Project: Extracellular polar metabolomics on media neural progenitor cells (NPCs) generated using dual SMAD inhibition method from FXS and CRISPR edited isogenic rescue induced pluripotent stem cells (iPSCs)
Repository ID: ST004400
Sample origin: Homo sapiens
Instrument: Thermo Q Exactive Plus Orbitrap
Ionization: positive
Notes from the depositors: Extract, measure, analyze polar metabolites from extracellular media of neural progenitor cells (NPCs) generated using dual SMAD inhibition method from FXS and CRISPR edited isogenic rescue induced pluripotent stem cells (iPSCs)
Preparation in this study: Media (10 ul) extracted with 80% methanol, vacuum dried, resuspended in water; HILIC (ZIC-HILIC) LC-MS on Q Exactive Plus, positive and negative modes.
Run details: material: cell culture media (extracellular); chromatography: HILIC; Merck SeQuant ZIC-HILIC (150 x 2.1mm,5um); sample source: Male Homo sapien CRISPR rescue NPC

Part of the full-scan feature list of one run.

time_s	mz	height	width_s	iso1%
29	104.071	1.1e6	16	-
30	98.072	7.4e5	104	-
32	119.090	9.5e5	45	-
33	104.107	5.5e6	52	-
46	127.123	3.3e6	6	-
49	113.107	1.8e6	32	-
52	130.159	1.4e7	38	9
53	88.076	4.5e6	7	-
53	124.087	4.3e6	33	-
59	127.123	4.7e6	36	-
61	113.108	1.9e6	35	-
75	124.087	4.0e6	19	-
77	104.071	1.3e6	52	-
77	144.982	7.5e5	30	-
84	88.076	4.5e6	36	-
84	131.118	1.2e6	62	-
90	113.108	1.9e6	6	-
90	237.196	1.0e6	46	-
91	136.062	1.0e7	35	-
91	104.107	4.3e6	42	-
91	124.087	4.1e6	9	-
91	104.071	1.3e6	10	-
91	119.090	9.0e5	53	-
97	124.087	3.9e6	20	-
97	113.108	1.9e6	26	-
98	73.077	7.6e5	113	-
101	104.071	1.4e6	12	-
105	136.062	9.0e6	12	-
105	127.123	3.9e6	27	-
105	114.066	7.2e5	50	-
107	144.982	7.3e5	33	-
107	138.102	6.2e5	12	-
113	487.268	1.4e6	7	26
116	449.312	2.4e7	10	27
116	393.286	3.2e6	10	23
116	336.228	2.9e6	10	18
116	376.259	2.1e6	10	22
116	471.294	2.1e6	12	27
116	114.092	1.4e6	10	-
116	494.370	1.0e6	10	29
118	404.207	1.5e6	10	22
118	105.070	6.6e5	12	-
120	387.180	4.1e6	12	24
120	432.238	8.7e5	12	26
127	279.093	8.1e6	12	19
127	240.180	6.6e5	9	-
131	648.380	5.6e5	12	37
133	168.069	1.6e6	10	-
133	694.421	1.0e6	13	61
133	650.395	1.0e6	13	71
133	672.408	9.1e5	12	62
133	716.434	7.7e5	12	77
133	738.447	6.9e5	12	68
133	604.353	6.2e5	12	25
133	564.359	6.2e5	14	32
133	290.269	5.9e5	12	16
134	628.382	9.2e5	13	59
134	606.369	7.8e5	14	63
134	520.332	7.0e5	20	25
136	476.306	8.3e5	17	21
136	584.356	6.5e5	12	54
136	560.327	5.3e5	10	29
139	432.280	8.9e5	57	25
140	388.253	1.1e6	63	-
143	344.227	1.2e6	54	16
144	283.175	1.3e6	33	13
144	300.201	1.2e6	13	12
146	239.148	2.6e6	13	10
146	192.159	9.5e5	9	-
147	359.120	9.4e5	13	16
149	105.102	3.7e6	22	-
149	104.071	1.6e6	16	7
149	96.081	1.5e6	6	-
149	114.086	1.1e6	11	-
150	88.076	5.6e6	24	-
150	195.122	2.7e6	18	9
150	90.092	1.1e6	56	-
150	86.097	5.2e5	7	-
151	159.113	3.2e6	13	5
151	125.071	2.4e6	24	9
151	74.097	2.3e6	16	-
151	131.118	2.3e6	21	8
151	217.999	8.6e5	14	-
151	114.083	5.9e5	6	-
151	219.996	5.4e5	13	-
153	118.065	2.6e6	13	10
153	96.081	2.0e6	8	7
153	97.065	6.4e5	13	-
153	247.166	5.8e5	26	-
153	123.085	5.7e5	192	-
154	114.091	3.9e8	13	0
154	115.095	2.7e7	13	3
154	227.175	4.9e6	10	15
154	155.118	1.8e6	14	9
154	126.055	1.3e6	18	-
156	88.076	5.1e6	34	-
159	372.222	1.2e6	23	-
159	328.196	1.1e6	27	-
159	416.248	1.1e6	27	-
159	342.212	6.9e5	47	-
159	114.079	6.1e5	13	-
159	284.170	6.0e5	28	-
160	242.284	9.3e6	20	17
160	460.274	7.1e5	26	27
160	409.183	6.3e5	84	-
160	497.235	6.3e5	58	-
160	386.238	6.2e5	30	-
160	504.301	6.2e5	27	-
160	298.186	5.9e5	28	-
164	104.071	1.5e6	29	-
169	151.096	1.5e6	17	-
169	100.076	6.1e5	14	-
180	91.055	5.2e5	27	-
187	131.118	1.2e6	6	-
187	202.180	1.1e6	23	11
187	365.157	7.0e5	71	-
187	321.131	6.3e5	92	-
187	453.209	6.0e5	70	-
187	277.104	6.0e5	107	11
189	79.022	1.0e6	17	-
191	123.055	1.1e8	13	0
191	124.059	6.9e6	13	3
191	355.063	1.4e6	20	25
191	80.050	6.6e5	16	-
193	88.076	4.6e6	11	-
194	74.097	2.6e6	50	-
199	167.093	1.7e6	17	9
199	146.980	9.5e5	57	-
200	104.071	1.7e6	21	-
203	131.118	2.5e6	27	-
203	144.982	2.0e6	27	6
204	178.122	4.2e7	56	12
204	91.055	9.1e5	28	-
204	95.061	8.3e5	84	-
204	130.086	7.2e5	27	-
206	90.092	1.0e6	39	-
207	88.076	5.1e6	14	-
207	439.327	4.5e6	27	25
207	148.097	5.8e5	190	-
209	125.071	2.5e6	27	-
213	74.097	2.6e6	7	-
214	118.086	1.5e7	99	-
214	127.123	3.2e6	51	-
214	126.055	2.0e6	61	-
214	113.108	1.9e6	73	-
214	206.025	1.0e6	139	-
214	127.087	7.3e5	84	-
216	91.055	7.5e5	7	-
216	320.294	7.0e5	27	26
216	157.170	5.5e5	30	-
219	139.050	1.2e6	10	-
220	121.040	1.9e6	16	8
220	95.061	8.7e5	6	-
223	170.081	1.4e8	16	9
223	113.107	2.1e6	9	-
223	124.076	9.0e5	16	-
224	152.070	2.3e7	14	9
224	134.060	4.2e6	13	9
226	170.073	8.4e5	19	-
226	170.087	6.6e5	16	-
229	104.107	3.1e6	73	-
230	150.055	9.2e5	17	12
231	168.065	7.2e5	19	11
233	138.102	9.0e5	96	-
236	127.123	2.7e6	7	-
236	113.108	2.1e6	10	-
237	88.076	5.1e6	24	-
237	74.097	2.9e6	9	-
237	147.113	1.0e6	6	-
237	102.128	5.5e5	163	-
239	144.982	1.3e6	36	-
239	115.087	8.4e5	89	-
239	166.097	7.4e5	128	-
240	131.118	1.4e6	10	-
242	127.123	3.0e6	24	9
242	113.108	2.6e6	7	-
243	168.069	2.4e6	139	-
244	150.112	3.7e6	20	7
244	138.102	9.1e5	7	-
254	136.062	8.5e6	37	-
254	124.087	4.3e6	100	-
254	125.071	2.8e6	70	-
254	126.055	2.4e6	95	7
256	222.116	7.6e6	20	10
257	244.097	9.2e5	20	10
259	159.149	1.1e6	13	10
263	145.133	7.1e5	99	-
266	189.123	1.0e6	33	11
267	220.118	1.6e7	20	10
267	136.062	8.3e6	37	-
267	242.099	1.7e6	24	8
273	202.107	1.1e6	27	-
273	245.095	5.4e5	24	17
276	88.076	5.4e6	39	-
276	210.133	1.2e6	17	-
276	115.087	1.0e6	79	-
277	247.166	5.5e5	136	-
282	114.066	4.3e6	16	5
282	72.081	1.2e6	90	-
282	147.113	1.1e6	75	-
282	97.076	6.3e5	130	-
283	127.087	1.0e6	60	10
283	129.102	7.5e5	132	-
283	112.087	7.0e5	160	-
283	166.072	6.1e5	23	-
285	113.107	3.3e6	42	-
285	98.072	6.4e5	143	-
286	74.097	5.3e6	62	-
286	111.092	1.1e6	42	-
286	73.077	6.3e5	119	-
287	171.113	3.7e6	183	-
287	127.123	2.3e6	43	-
287	156.042	1.4e6	53	8
287	194.084	9.1e5	23	-
287	91.055	7.9e5	9	-
287	276.195	7.8e5	193	-
287	198.079	5.2e5	76	-
289	250.051	3.0e6	19	8
289	277.114	8.3e5	39	25
289	214.091	8.3e5	23	8
289	180.138	6.2e5	54	13
290	120.081	1.1e8	11	9
290	166.086	1.1e8	13	10
290	103.054	8.4e6	11	8
290	118.065	3.6e6	13	9
290	144.081	2.0e6	11	13
290	149.060	1.6e6	13	11
290	190.086	1.2e6	11	-
290	131.049	1.2e6	11	10
290	107.049	9.5e5	13	-
292	210.050	7.5e5	20	12
295	124.087	3.7e6	11	-
295	234.077	2.1e6	23	-
295	104.118	1.5e6	26	6
295	72.081	1.3e6	13	-
296	104.071	1.5e6	13	-
296	294.154	1.3e6	17	14
296	87.092	8.0e5	29	-
296	276.144	6.3e5	20	19
297	88.076	7.6e6	21	-
299	112.051	1.0e6	6	-
302	139.098	5.8e5	16	-
305	224.128	1.5e6	132	14
305	95.061	1.2e6	93	-
305	144.982	1.0e6	42	6
305	159.028	5.6e5	20	-
306	137.046	3.5e6	11	5
306	125.071	2.6e6	27	-
306	123.040	8.7e5	112	12
306	115.123	6.0e5	59	-
306	100.112	5.2e5	155	-
309	118.086	2.3e7	87	5
309	136.062	8.5e6	17	-
309	124.087	4.5e6	21	-
309	112.051	2.4e6	11	5
309	138.102	1.8e6	82	-
309	72.081	1.6e6	14	6
309	111.092	1.3e6	27	-
309	129.102	9.5e5	21	-
309	166.097	7.1e5	36	-
310	74.097	6.3e6	21	5
310	86.097	4.3e6	6	-
310	113.107	4.0e6	43	-
310	140.118	1.4e6	129	-
310	90.092	1.2e6	100	5
310	194.117	1.1e6	146	-
310	126.103	8.2e5	73	-
312	105.102	5.1e6	96	5
312	104.118	1.4e6	19	-
312	141.102	1.0e6	137	-
312	87.092	9.1e5	21	-
313	122.081	8.5e6	82	-
313	104.107	3.2e6	77	-
313	104.071	1.6e6	9	-
313	127.087	9.9e5	39	-
318	194.102	1.9e6	165	8
319	132.102	9.5e7	13	0
319	86.097	4.2e7	13	6
319	212.095	1.8e7	47	8
319	136.062	6.5e6	6	-
319	133.105	6.3e6	13	3
319	125.071	1.8e6	16	-
319	126.055	1.4e6	11	-
319	114.066	9.5e5	30	-
320	342.216	1.1e6	10	-
320	327.205	7.3e5	10	-
320	144.102	7.0e5	17	-
322	343.200	3.7e6	11	12
322	360.179	2.7e6	13	-
322	111.092	1.1e6	6	-
322	129.102	8.7e5	8	-
322	132.096	5.2e5	7	-
323	277.061	1.3e7	10	8
323	297.158	6.7e5	13	-
325	450.193	1.9e6	18	-
326	500.189	6.2e5	16	-
327	515.160	3.4e6	7	26
327	753.257	9.3e5	7	-
327	312.194	7.0e5	31	-
329	284.163	5.4e6	37	12
329	204.123	9.8e5	11	-
330	239.129	2.4e6	6	-
330	238.989	1.8e6	21	-
330	99.091	1.6e6	10	-
330	239.078	1.6e6	20	-
332	79.477	9.7e5	14	-
332	242.098	7.1e5	23	-
333	239.118	1.4e7	23	7
333	240.104	1.1e7	23	-
333	239.126	3.1e6	17	-
333	242.113	1.5e6	24	-
333	243.105	7.7e5	21	-
333	607.238	5.4e5	13	-
334	477.240	3.3e6	18	-
334	477.232	2.0e6	15	-
334	152.037	1.5e6	21	-
334	481.196	1.1e6	8	-
336	715.302	4.0e7	15	28
336	239.093	1.5e7	23	-
336	953.400	1.2e7	14	49
336	239.122	6.2e6	18	-
336	239.072	2.3e6	14	-
336	239.082	2.2e6	17	-
336	239.223	2.1e6	21	-
337	477.204	6.1e8	18	19
337	86.097	1.8e7	11	-
337	953.902	2.2e6	10	53
337	119.300	1.2e6	20	-
337	81.976	7.0e5	10	-
339	239.106	2.0e9	23	8
339	131.118	3.4e6	21	-
339	99.091	1.6e6	8	-
339	477.540	5.4e5	13	-
340	221.095	1.2e6	20	-
342	370.200	5.6e6	25	14
342	150.058	5.5e6	4	12
343	239.078	1.4e6	8	-
344	130.159	6.3e6	7	-
344	168.069	1.6e6	4	-
346	285.167	6.7e5	14	-
347	150.058	1.8e7	14	4
347	388.156	2.5e6	11	-
349	133.032	7.1e6	8	7
349	74.097	4.1e6	11	-
349	104.053	2.3e6	13	-
349	88.076	2.2e6	11	-
350	726.286	5.2e5	8	72
351	130.159	1.3e7	7	8
351	188.070	9.2e6	14	11
351	205.097	5.2e6	16	12
351	443.195	1.9e6	14	29
351	975.382	9.6e5	13	-
351	152.054	8.9e5	13	-
353	277.061	1.3e7	20	8
353	737.285	3.6e6	14	30
353	515.160	2.9e6	13	19
353	131.118	2.7e6	8	-
353	436.123	1.4e6	11	16
353	297.159	6.7e5	23	-
354	198.025	6.9e6	13	5
354	86.097	5.8e6	7	-
354	125.071	2.0e6	10	-
354	138.102	1.8e6	11	-
354	180.999	6.4e5	13	-
356	343.200	5.7e6	17	12
356	499.187	5.2e6	18	19
356	753.254	8.1e5	14	32
357	360.179	3.5e6	16	13
357	139.050	2.1e6	7	7
357	342.216	1.6e6	18	18
357	104.071	1.3e6	10	-
357	327.206	1.0e6	14	-
358	261.087	7.9e6	24	9
358	74.097	6.4e6	10	-
358	141.102	8.4e5	13	-
360	115.087	7.0e5	13	-
364	104.118	1.4e6	14	-
364	112.051	6.7e5	16	-
367	127.123	1.3e6	106	-
368	125.071	2.4e6	26	2
370	115.123	1.1e6	97	-
371	147.113	2.7e6	51	7
371	126.055	1.3e6	27	10
371	170.081	5.2e5	56	10
374	88.076	7.2e6	10	-
374	124.087	3.3e6	44	-
376	131.118	3.7e6	44	-
376	119.090	1.5e6	33	-
377	136.062	6.8e6	81	-
377	72.081	6.3e6	6	-
377	114.092	1.1e6	14	-
377	144.982	8.5e5	86	-
379	104.071	1.6e6	26	-
380	104.118	2.0e6	16	-
381	72.081	1.6e7	4	11
383	88.076	7.9e6	17	-
383	141.102	1.4e6	16	-
383	111.092	1.2e6	36	-
384	105.102	7.0e6	44	-
384	129.102	3.8e6	11	8
